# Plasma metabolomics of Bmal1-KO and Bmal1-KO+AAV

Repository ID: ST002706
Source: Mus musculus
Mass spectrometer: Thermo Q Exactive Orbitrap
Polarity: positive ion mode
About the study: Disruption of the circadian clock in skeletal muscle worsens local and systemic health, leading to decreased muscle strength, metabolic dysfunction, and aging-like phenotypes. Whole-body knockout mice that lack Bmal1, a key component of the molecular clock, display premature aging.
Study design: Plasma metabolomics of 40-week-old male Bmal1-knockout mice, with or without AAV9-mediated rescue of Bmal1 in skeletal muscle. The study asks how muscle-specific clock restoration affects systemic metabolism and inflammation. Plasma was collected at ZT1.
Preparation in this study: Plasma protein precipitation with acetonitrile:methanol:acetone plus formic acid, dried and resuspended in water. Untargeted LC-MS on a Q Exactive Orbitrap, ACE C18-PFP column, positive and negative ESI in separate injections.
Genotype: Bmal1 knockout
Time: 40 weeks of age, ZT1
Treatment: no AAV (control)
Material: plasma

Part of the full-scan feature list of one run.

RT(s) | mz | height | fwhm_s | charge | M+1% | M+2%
564 | 155.555 | 1.3e5 | 3 | - | - | -
564 | 205.073 | 1.1e5 | 3 | - | - | -
564 | 118.065 | 1.0e5 | 3 | - | - | -
564 | 130.065 | 6.0e5 | 3 | - | - | -
564 | 160.075 | 4.7e5 | 2 | 1 | 10 | -
564 | 146.060 | 3.3e5 | 3 | - | - | -
564 | 152.036 | 3.1e5 | 3 | 2 | 13 | -
564 | 250.044 | 1.4e5 | 3 | 1 | 16 | -
564 | 293.076 | 1.4e5 | 3 | 1 | 20 | -
564 | 228.062 | 1.0e5 | 2 | - | - | -
564 | 147.068 | 1.4e5 | 3 | - | - | -
564 | 222.075 | 1.2e5 | 3 | - | - | -
566 | 81.521 | 3.5e5 | 10 | - | - | -
568 | 195.099 | 1.4e5 | 4 | - | - | -
568 | 109.101 | 4.0e5 | 6 | 1 | 10 | -
568 | 173.117 | 2.4e5 | 3 | 1 | 11 | -
569 | 239.161 | 2.2e5 | 3 | 1 | 12 | -
570 | 660.021 | 1.3e5 | 3 | 3 | 103 | -
570 | 193.131 | 1.0e5 | 3 | - | - | -
570 | 157.122 | 3.4e5 | 5 | 1 | 12 | -
570 | 183.079 | 1.5e5 | 6 | 1 | 8 | -
570 | 179.104 | 1.3e5 | 5 | - | - | -
571 | 81.521 | 3.3e5 | 5 | - | - | -
571 | 436.159 | 1.5e5 | 3 | 1 | 20 | -
571 | 243.101 | 9.8e4 | 3 | 1 | 18 | -
572 | 206.081 | 9.0e5 | 3 | 1 | 12 | -
573 | 479.752 | 2.3e5 | 3 | 2 | 48 | -
573 | 81.521 | 3.3e5 | 2 | - | - | -
574 | 161.070 | 2.0e5 | 3 | 1 | 11 | -
574 | 251.161 | 1.3e5 | 3 | 1 | 14 | -
574 | 211.169 | 1.0e5 | 3 | - | - | -
575 | 239.138 | 1.4e5 | 2 | 1 | 11 | -
576 | 122.547 | 6.4e5 | 1 | - | - | -
577 | 198.148 | 1.3e5 | 3 | 1 | 15 | -
577 | 216.159 | 1.1e5 | 3 | - | - | -
578 | 240.074 | 1.0e5 | 3 | - | - | -
580 | 123.040 | 1.4e5 | 141 | - | - | -
580 | 239.125 | 1.1e5 | 6 | - | - | -
580 | 218.211 | 7.3e5 | 3 | 1 | 12 | -
580 | 81.521 | 3.7e5 | 5 | - | - | -
580 | 315.231 | 2.0e5 | 2 | 1 | 23 | -
580 | 365.192 | 1.4e5 | 3 | 1 | 19 | -
580 | 162.055 | 9.5e4 | 3 | - | - | -
581 | 141.091 | 7.3e5 | 7 | 1 | 9 | -
584 | 81.521 | 3.2e5 | 2 | - | - | -
586 | 200.128 | 3.9e5 | 3 | 1 | 10 | -
586 | 81.521 | 3.9e5 | 4 | - | - | -
590 | 161.096 | 1.3e5 | 4 | 1 | 11 | -
590 | 178.035 | 1.4e5 | 7 | - | - | -
590 | 81.521 | 3.6e5 | 3 | - | - | -
592 | 200.128 | 3.3e5 | 3 | 1 | 12 | -
592 | 347.221 | 1.5e5 | 2 | 1 | 23 | -
592 | 351.252 | 1.2e5 | 2 | 1 | 23 | -
593 | 81.521 | 3.2e5 | 2 | - | - | -
594 | 118.065 | 9.6e4 | 3 | - | - | -
594 | 111.081 | 3.8e5 | 6 | 1 | 7 | -
594 | 185.117 | 3.6e5 | 6 | 1 | 11 | -
594 | 167.106 | 2.8e5 | 7 | 1 | 11 | -
594 | 230.174 | 1.2e5 | 5 | 1 | 13 | -
594 | 81.521 | 3.6e5 | 2 | - | - | -
594 | 207.099 | 1.2e5 | 6 | - | - | -
595 | 202.143 | 1.5e5 | 6 | - | - | -
596 | 149.059 | 1.9e5 | 4 | 1 | 11 | -
596 | 211.096 | 1.3e5 | 3 | 1 | 13 | -
596 | 233.078 | 4.1e5 | 3 | 1 | 11 | -
596 | 107.049 | 1.3e5 | 4 | - | - | -
596 | 135.080 | 6.6e5 | 3 | 1 | 8 | -
596 | 81.521 | 3.7e5 | 3 | - | - | -
599 | 215.127 | 1.7e5 | 3 | 1 | 12 | -
599 | 788.927 | 1.8e5 | 3 | 2 | 96 | -
600 | 526.287 | 1.0e5 | 2 | 3 | 99 | -
600 | 203.127 | 2.6e5 | 3 | - | - | -
601 | 536.294 | 1.4e5 | 3 | 2 | 60 | -
601 | 130.065 | 3.3e5 | 3 | - | - | -
601 | 492.604 | 1.3e5 | 3 | 3 | 74 | -
602 | 738.403 | 2.6e5 | 3 | 2 | 82 | -
602 | 135.117 | 1.0e5 | 9 | - | - | -
603 | 81.521 | 3.7e5 | 1 | - | - | -
603 | 687.879 | 2.9e5 | 3 | 2 | 73 | -
603 | 175.169 | 1.7e5 | 3 | 1 | 11 | -
603 | 157.158 | 1.2e5 | 3 | - | - | -
605 | 200.200 | 1.3e5 | 3 | 1 | 13 | -
607 | 141.127 | 2.3e5 | 7 | 1 | 11 | -
607 | 293.076 | 2.2e5 | 3 | 1 | 14 | -
607 | 254.172 | 1.1e5 | 3 | 1 | 13 | -
607 | 232.190 | 1.3e5 | 4 | 1 | 15 | -
607 | 143.064 | 2.9e5 | 2 | - | - | -
608 | 183.101 | 3.2e5 | 3 | 1 | 11 | -
608 | 152.016 | 9.4e4 | 5 | - | - | -
608 | 347.221 | 7.7e5 | 2 | 1 | 22 | -
608 | 81.521 | 4.0e5 | 6 | - | - | -
608 | 201.111 | 1.1e5 | 4 | - | - | -
609 | 216.159 | 1.1e5 | 3 | - | - | -
609 | 199.132 | 2.4e5 | 7 | 1 | 11 | -
609 | 164.069 | 1.9e5 | 3 | - | - | -
609 | 153.026 | 7.9e5 | 3 | 2 | 15 | -
609 | 162.054 | 5.3e5 | 2 | 1 | 9 | -
609 | 151.544 | 3.5e5 | 3 | - | - | -
609 | 121.065 | 3.2e5 | 4 | 1 | 7 | -
609 | 107.049 | 3.2e5 | 3 | - | - | -
609 | 245.043 | 2.9e5 | 2 | 2 | 31 | -
609 | 140.036 | 1.9e5 | 3 | - | - | -
609 | 208.059 | 1.8e5 | 3 | - | - | -
609 | 77.039 | 1.3e5 | 2 | - | - | -
609 | 910.328 | 9.9e4 | 3 | 1 | 65 | -
610 | 607.222 | 9.2e5 | 2 | 1 | 32 | 7
610 | 248.052 | 8.0e5 | 2 | 1 | 9 | -
610 | 585.240 | 6.3e5 | 2 | 1 | 23 | 7
610 | 327.191 | 3.5e5 | 3 | 1 | 12 | -
610 | 91.054 | 2.9e5 | 3 | 1 | 6 | -
610 | 223.049 | 2.8e5 | 3 | 2 | 24 | -
610 | 563.258 | 1.5e5 | 2 | 1 | 40 | -
610 | 201.055 | 1.4e5 | 3 | - | - | -
610 | 150.522 | 1.2e5 | 2 | - | - | -
610 | 882.332 | 1.1e5 | 3 | 1 | 54 | -
610 | 165.550 | 1.0e5 | 3 | - | - | -
610 | 601.205 | 9.5e4 | 3 | 1 | 39 | -
610 | 118.065 | 2.4e5 | 3 | - | - | -
610 | 152.560 | 3.5e5 | 3 | 2 | 23 | -
610 | 326.096 | 2.9e5 | 4 | 1 | 21 | -
610 | 230.174 | 1.9e5 | 3 | - | - | -
610 | 629.204 | 1.8e5 | 3 | - | - | -
610 | 212.164 | 1.8e5 | 2 | - | - | -
610 | 252.156 | 1.6e5 | 3 | - | - | -
610 | 137.060 | 1.4e5 | 4 | - | - | -
610 | 81.521 | 3.7e5 | 2 | - | - | -
610 | 173.117 | 9.6e4 | 4 | - | - | -
611 | 310.200 | 7.4e5 | 3 | 1 | 20 | -
611 | 361.106 | 9.7e4 | 4 | - | - | -
611 | 79.018 | 1.6e5 | 60 | - | - | -
611 | 255.122 | 9.9e4 | 3 | - | - | -
611 | 155.106 | 6.9e5 | 4 | 1 | 11 | -
611 | 216.195 | 1.3e5 | 2 | - | - | -
611 | 221.091 | 4.4e5 | 3 | 1 | 12 | -
611 | 169.122 | 3.6e5 | 7 | 1 | 12 | -
611 | 203.081 | 3.3e5 | 3 | 1 | 14 | 18
612 | 265.081 | 6.3e5 | 3 | 1 | 14 | -
612 | 81.521 | 3.6e5 | 1 | - | - | -
612 | 209.114 | 3.2e5 | 2 | 1 | 8 | -
612 | 247.070 | 1.9e5 | 3 | 1 | 16 | -
612 | 123.117 | 1.9e5 | 16 | 1 | 10 | -
612 | 157.122 | 5.1e5 | 5 | 1 | 10 | -
612 | 187.132 | 4.4e5 | 3 | 1 | 11 | -
612 | 139.111 | 3.9e5 | 244 | 1 | 12 | -
612 | 114.128 | 1.1e5 | 3 | - | - | -
613 | 88.076 | 4.7e5 | 83 | - | - | -
613 | 81.521 | 4.4e5 | 2 | - | - | -
613 | 156.138 | 2.7e5 | 3 | 1 | 10 | -
613 | 160.133 | 1.9e5 | 3 | - | - | -
613 | 184.133 | 1.3e5 | 2 | - | - | -
613 | 156.042 | 4.5e5 | 80 | - | - | -
617 | 349.236 | 1.8e5 | 3 | 1 | 24 | -
618 | 135.101 | 1.6e5 | 225 | - | - | -
618 | 197.117 | 1.2e5 | 4 | 1 | 16 | -
619 | 333.241 | 1.6e5 | 3 | 1 | 24 | -
619 | 351.252 | 1.0e5 | 3 | 1 | 22 | -
620 | 143.996 | 1.4e5 | 81 | - | - | -
621 | 81.521 | 3.9e5 | 5 | - | - | -
621 | 191.164 | 3.4e5 | 3 | 1 | 11 | -
621 | 213.146 | 2.8e5 | 3 | 1 | 9 | -
623 | 81.521 | 4.3e5 | 2 | - | - | -
623 | 171.138 | 8.3e5 | 4 | 1 | 10 | -
623 | 193.120 | 2.0e5 | 4 | - | - | -
624 | 123.040 | 1.4e5 | 82 | - | - | -
626 | 81.521 | 3.6e5 | 2 | - | - | -
630 | 288.216 | 1.1e5 | 3 | 1 | 19 | -
631 | 193.120 | 1.2e5 | 4 | - | - | -
631 | 237.147 | 1.0e5 | 5 | 1 | 14 | -
632 | 435.346 | 8.2e5 | 3 | 1 | 32 | 6
632 | 81.521 | 4.1e5 | 4 | - | - | -
632 | 475.338 | 3.3e5 | 3 | 1 | 29 | 6
633 | 399.325 | 1.5e5 | 3 | 1 | 27 | -
633 | 310.200 | 5.4e5 | 3 | 1 | 19 | -
634 | 81.521 | 3.8e5 | 2 | - | - | -
634 | 73.532 | 1.1e5 | 51 | - | - | -
635 | 217.143 | 3.0e5 | 3 | 1 | 13 | -
635 | 199.132 | 2.1e5 | 3 | 1 | 13 | -
635 | 188.200 | 1.1e5 | 3 | 1 | 11 | -
636 | 81.521 | 3.7e5 | 3 | - | - | -
637 | 123.080 | 3.1e5 | 5 | - | - | -
637 | 229.143 | 2.1e5 | 3 | 1 | 7 | -
638 | 299.109 | 7.0e5 | 3 | 1 | 15 | 2
638 | 203.091 | 2.1e5 | 3 | 1 | 9 | -
638 | 322.185 | 1.6e5 | 3 | 1 | 18 | -
638 | 157.050 | 1.1e5 | 3 | - | - | -
638 | 277.127 | 5.1e5 | 3 | 1 | 13 | -
638 | 167.143 | 1.2e5 | 6 | 1 | 12 | -
639 | 227.200 | 1.4e5 | 3 | 1 | 13 | -
639 | 267.192 | 1.2e5 | 3 | 1 | 16 | -
640 | 155.106 | 7.0e5 | 5 | 1 | 10 | -
640 | 347.221 | 1.2e5 | 3 | 1 | 22 | -
641 | 266.172 | 6.2e5 | 3 | 1 | 14 | -
641 | 176.070 | 1.5e5 | 3 | 1 | 10 | -
641 | 289.248 | 1.2e5 | 2 | 1 | 21 | -
642 | 151.035 | 2.7e5 | 256 | - | - | -
642 | 130.065 | 2.9e5 | 3 | - | - | -
642 | 190.086 | 9.1e5 | 3 | 1 | 12 | -
643 | 193.120 | 1.1e5 | 4 | - | - | -
643 | 345.205 | 3.0e5 | 3 | 1 | 24 | -
643 | 223.169 | 1.1e5 | 4 | 1 | 16 | -
644 | 82.538 | 6.8e5 | 84 | - | - | -
645 | 373.273 | 1.8e5 | 3 | 1 | 24 | -
646 | 230.174 | 1.1e5 | 5 | 1 | 16 | -
646 | 209.153 | 9.5e4 | 6 | - | - | -
647 | 227.163 | 2.4e5 | 3 | 1 | 14 | -
647 | 254.627 | 1.4e5 | 3 | 2 | 30 | -
648 | 383.111 | 2.0e5 | 3 | 1 | 27 | -
648 | 405.093 | 1.1e5 | 3 | 1 | 26 | -
649 | 237.086 | 1.7e5 | 3 | 1 | 11 | 68
650 | 81.521 | 4.2e5 | 2 | - | - | -
650 | 277.142 | 1.3e5 | 3 | 1 | 22 | -
651 | 167.070 | 7.0e5 | 3 | 1 | 9 | -
651 | 199.180 | 1.1e5 | 3 | - | - | -
652 | 81.521 | 3.9e5 | 1 | - | - | -
653 | 130.050 | 2.9e5 | 3 | 1 | 7 | -
653 | 201.148 | 4.2e5 | 3 | 1 | 11 | -
654 | 121.101 | 1.1e5 | 181 | - | - | -
654 | 223.130 | 1.0e5 | 4 | - | - | -
654 | 224.127 | 5.7e5 | 3 | 1 | 14 | -
655 | 211.096 | 1.1e5 | 3 | - | - | -
655 | 433.330 | 1.0e5 | 3 | 1 | 31 | -
655 | 235.130 | 9.6e4 | 4 | - | - | -
656 | 81.521 | 4.6e5 | 5 | - | - | -
656 | 151.111 | 2.0e5 | 13 | 1 | 13 | -
657 | 268.224 | 1.4e5 | 3 | 1 | 14 | -
657 | 109.065 | 1.2e5 | 5 | - | - | -
658 | 327.140 | 1.1e5 | 3 | 1 | 17 | -
658 | 202.216 | 3.0e5 | 3 | 1 | 12 | -
658 | 199.132 | 1.6e5 | 9 | - | - | -
660 | 201.148 | 1.7e5 | 4 | 1 | 11 | -
662 | 81.521 | 4.2e5 | 4 | - | - | -
662 | 135.560 | 2.6e5 | 3 | - | - | -
662 | 126.555 | 1.9e5 | 3 | - | - | -
662 | 195.137 | 1.1e5 | 31 | 1 | 13 | -
662 | 112.076 | 5.7e5 | 3 | 1 | 6 | 3
662 | 86.097 | 4.2e5 | 3 | 1 | 5 | -
662 | 158.081 | 3.6e5 | 3 | 1 | 10 | -
662 | 276.117 | 2.1e5 | 3 | 1 | 9 | -
662 | 147.068 | 1.4e5 | 3 | - | - | -
662 | 389.268 | 1.0e5 | 2 | 1 | 28 | -
663 | 254.135 | 3.7e5 | 2 | 1 | 12 | -
663 | 169.158 | 9.6e4 | 4 | - | - | -
664 | 169.122 | 3.6e5 | 5 | 1 | 12 | -
665 | 261.109 | 1.5e5 | 4 | 1 | 14 | -
665 | 331.247 | 4.0e5 | 3 | 1 | 23 | -
665 | 295.226 | 3.0e5 | 3 | 1 | 21 | -
665 | 300.180 | 1.4e5 | 3 | 1 | 19 | -
665 | 353.229 | 1.3e5 | 3 | 1 | 19 | -
665 | 313.236 | 1.1e5 | 2 | 1 | 19 | -
666 | 262.237 | 1.1e5 | 3 | 1 | 15 | -
667 | 81.521 | 4.2e5 | 5 | - | - | -
667 | 95.044 | 2.1e5 | 158 | - | - | -
667 | 167.143 | 1.4e5 | 8 | 1 | 12 | -
667 | 133.101 | 1.0e5 | 5 | - | - | -
667 | 275.644 | 1.8e5 | 3 | 2 | 29 | -
668 | 231.158 | 4.3e5 | 3 | 1 | 13 | -
668 | 534.315 | 3.8e5 | 3 | 1 | 27 | -
668 | 346.167 | 2.8e5 | 3 | 1 | 21 | -
668 | 100.112 | 9.5e4 | 2 | - | - | -
669 | 213.148 | 2.9e5 | 5 | 1 | 13 | -
669 | 230.174 | 1.0e5 | 4 | - | - | -
669 | 111.519 | 2.4e5 | 83 | - | - | -
670 | 235.130 | 1.1e5 | 4 | 1 | 14 | -
671 | 239.127 | 1.5e5 | 3 | 1 | 10 | -
671 | 314.231 | 9.8e4 | 3 | 1 | 23 | -
672 | 261.109 | 2.9e5 | 3 | 1 | 15 | -
672 | 163.075 | 1.4e5 | 5 | 1 | 11 | -
672 | 81.521 | 4.5e5 | 5 | - | - | -
673 | 313.236 | 1.4e5 | 3 | - | - | -
673 | 295.226 | 1.4e5 | 3 | 1 | 19 | -
673 | 331.247 | 5.7e5 | 3 | 1 | 21 | -
673 | 155.143 | 1.7e5 | 13 | 1 | 11 | -
673 | 353.229 | 1.3e5 | 3 | 1 | 23 | -
673 | 536.334 | 5.2e5 | 3 | 1 | 27 | 6
673 | 243.158 | 1.6e5 | 3 | 1 | 13 | -
673 | 185.153 | 8.5e5 | 4 | 1 | 11 | -
673 | 327.140 | 1.7e5 | 4 | 1 | 17 | -
674 | 207.135 | 2.2e5 | 3 | 1 | 10 | -
674 | 181.158 | 1.3e5 | 3 | 1 | 15 | -
674 | 192.138 | 5.9e5 | 3 | 1 | 15 | -
675 | 195.174 | 2.2e5 | 3 | 1 | 13 | -
675 | 177.163 | 1.5e5 | 3 | 1 | 15 | -
676 | 181.085 | 4.8e5 | 3 | 1 | 11 | -
677 | 81.521 | 4.5e5 | 3 | - | - | -
677 | 253.081 | 2.5e5 | 3 | 1 | 12 | -
677 | 209.091 | 2.0e5 | 3 | 1 | 12 | -
677 | 167.012 | 5.7e5 | 83 | - | - | -
677 | 135.080 | 1.8e5 | 4 | - | - | -
678 | 102.536 | 3.5e5 | 82 | - | - | -
678 | 94.546 | 1.8e5 | 82 | - | - | -
678 | 114.558 | 1.5e5 | 1 | - | - | -
678 | 101.071 | 1.5e5 | 82 | - | - | -
678 | 73.532 | 1.2e5 | 32 | - | - | -
678 | 123.049 | 1.1e5 | 1 | - | - | -
679 | 134.045 | 2.1e5 | 3 | - | - | -
679 | 104.030 | 1.0e5 | 82 | - | - | -
680 | 185.189 | 1.3e5 | 3 | - | - | -
680 | 223.132 | 1.3e5 | 3 | - | - | -
681 | 203.200 | 2.4e5 | 3 | 1 | 11 | -
681 | 81.521 | 4.7e5 | 3 | - | - | -
681 | 272.185 | 1.0e5 | 3 | - | - | -
682 | 183.138 | 2.5e5 | 7 | - | - | -
683 | 560.334 | 1.6e5 | 3 | 1 | 30 | -
684 | 255.158 | 1.3e5 | 3 | 1 | 15 | -
685 | 81.521 | 4.1e5 | 3 | - | - | -
685 | 237.147 | 3.0e5 | 5 | - | - | -
686 | 81.521 | 4.3e5 | 1 | - | - | -
686 | 228.159 | 3.5e5 | 3 | 1 | 13 | -
686 | 201.184 | 3.6e5 | 3 | 1 | 14 | -
686 | 197.153 | 2.0e5 | 5 | 1 | 13 | -
687 | 134.045 | 2.0e5 | 3 | - | - | -
687 | 251.180 | 1.1e5 | 12 | - | - | -
687 | 250.177 | 7.7e5 | 12 | - | - | -
687 | 266.151 | 1.5e5 | 11 | - | - | -
689 | 81.521 | 4.1e5 | 5 | - | - | -
689 | 538.349 | 1.4e5 | 5 | 1 | 33 | -
689 | 228.231 | 6.0e5 | 3 | 1 | 17 | -
689 | 376.201 | 9.9e4 | 4 | 1 | 29 | -
690 | 252.158 | 1.8e5 | 3 | 1 | 15 | -
691 | 125.071 | 1.0e5 | 82 | - | - | -
691 | 215.164 | 4.1e5 | 3 | 1 | 12 | -
692 | 225.195 | 1.7e5 | 3 | 1 | 14 | -
692 | 239.163 | 2.4e5 | 3 | 1 | 13 | -
692 | 261.145 | 1.1e5 | 1 | - | - | -
693 | 144.563 | 4.8e5 | 4 | - | - | -
693 | 569.214 | 1.8e5 | 2 | 1 | 31 | -
693 | 145.529 | 1.3e5 | 3 | - | - | -
693 | 141.044 | 1.1e5 | 1 | - | - | -
693 | 304.094 | 3.7e5 | 3 | - | - | -
693 | 132.038 | 1.8e5 | 3 | - | - | -
693 | 326.075 | 1.5e5 | 2 | - | - | -
693 | 345.110 | 1.3e5 | 3 | - | - | -
693 | 154.033 | 8.2e5 | 4 | - | - | -
693 | 597.214 | 7.7e5 | 2 | 1 | 33 | -
693 | 232.057 | 6.5e5 | 3 | - | - | -
693 | 884.329 | 2.7e5 | 2 | 1 | 52 | -
693 | 121.078 | 2.2e5 | 4 | - | - | -
693 | 135.558 | 1.9e5 | 3 | - | - | -
693 | 553.248 | 1.6e5 | 2 | - | - | -
693 | 361.613 | 1.6e5 | 1 | - | - | -
693 | 531.267 | 1.2e5 | 2 | - | - | -
693 | 878.310 | 1.0e5 | 2 | - | - | -
693 | 143.547 | 5.2e5 | 4 | - | - | -
693 | 148.076 | 3.7e5 | 3 | - | - | -
693 | 840.355 | 1.6e5 | 1 | 1 | 53 | -
693 | 181.121 | 1.6e5 | 6 | - | - | -
693 | 613.187 | 1.5e5 | 2 | - | - | -
693 | 104.062 | 1.5e5 | 2 | - | - | -
693 | 145.064 | 1.4e5 | 4 | - | - | -
693 | 157.553 | 1.3e5 | 3 | - | - | -
693 | 223.096 | 1.3e5 | 4 | - | - | -
693 | 856.325 | 1.2e5 | 2 | 1 | 52 | -
693 | 389.646 | 1.0e5 | 2 | - | - | -
693 | 128.049 | 1.0e5 | 2 | - | - | -
693 | 190.085 | 9.0e5 | 3 | 1 | 9 | -
693 | 207.054 | 6.3e5 | 2 | 2 | 19 | -
693 | 229.048 | 3.5e5 | 3 | - | - | -
693 | 333.583 | 3.4e5 | 2 | 2 | 32 | -
693 | 185.059 | 2.9e5 | 2 | - | - | -
693 | 834.345 | 2.7e5 | 2 | 1 | 45 | -
693 | 591.206 | 2.2e5 | 2 | 1 | 18 | -
693 | 79.054 | 2.0e5 | 3 | - | - | -
693 | 253.142 | 1.7e5 | 4 | - | - | -
693 | 205.572 | 1.3e5 | 2 | - | - | -
693 | 152.551 | 1.3e5 | 4 | - | - | -
693 | 818.368 | 1.1e5 | 1 | 1 | 46 | -
693 | 74.024 | 1.1e5 | 1 | - | - | -
693 | 249.562 | 9.9e4 | 1 | - | - | -
694 | 192.065 | 5.2e5 | 2 | - | - | -
694 | 862.346 | 4.0e5 | 2 | 1 | 40 | 11
694 | 520.337 | 1.0e5 | 1 | - | - | -
694 | 156.071 | 2.7e5 | 4 | - | - | -
694 | 154.535 | 1.3e5 | 3 | - | - | -
694 | 107.049 | 5.1e5 | 3 | - | - | -
694 | 77.039 | 4.8e5 | 3 | - | - | -
694 | 91.054 | 3.9e5 | 3 | - | - | -
694 | 636.225 | 3.9e5 | 2 | 1 | 30 | -
694 | 207.112 | 2.3e5 | 3 | - | - | -
694 | 901.349 | 1.5e5 | 2 | 1 | 72 | -
694 | 630.214 | 1.1e5 | 1 | - | - | -
694 | 183.101 | 1.1e5 | 305 | - | - | -
694 | 592.260 | 3.9e5 | 2 | 1 | 34 | -
694 | 74.024 | 1.5e5 | 1 | - | - | -
694 | 873.355 | 1.3e5 | 2 | 1 | 45 | -
694 | 137.040 | 1.2e5 | 1 | - | - | -
694 | 115.054 | 1.1e5 | 2 | - | - | -
695 | 653.254 | 8.5e5 | 2 | 1 | 40 | -
695 | 144.081 | 5.1e5 | 3 | - | - | -
695 | 271.068 | 4.4e5 | 3 | - | - | -
695 | 349.111 | 3.1e5 | 3 | 1 | 16 | -
695 | 609.289 | 2.6e5 | 2 | - | - | -
695 | 675.234 | 1.8e5 | 2 | 1 | 39 | -
695 | 261.159 | 1.4e5 | 2 | - | - | -
695 | 940.358 | 1.1e5 | 2 | - | - | -
695 | 923.337 | 1.0e5 | 2 | - | - | -
695 | 187.086 | 8.2e5 | 3 | - | - | -
695 | 117.057 | 2.7e5 | 2 | - | - | -
695 | 147.068 | 2.4e5 | 3 | - | - | -
695 | 304.140 | 2.2e5 | 2 | - | - | -
695 | 170.059 | 2.2e5 | 3 | - | - | -
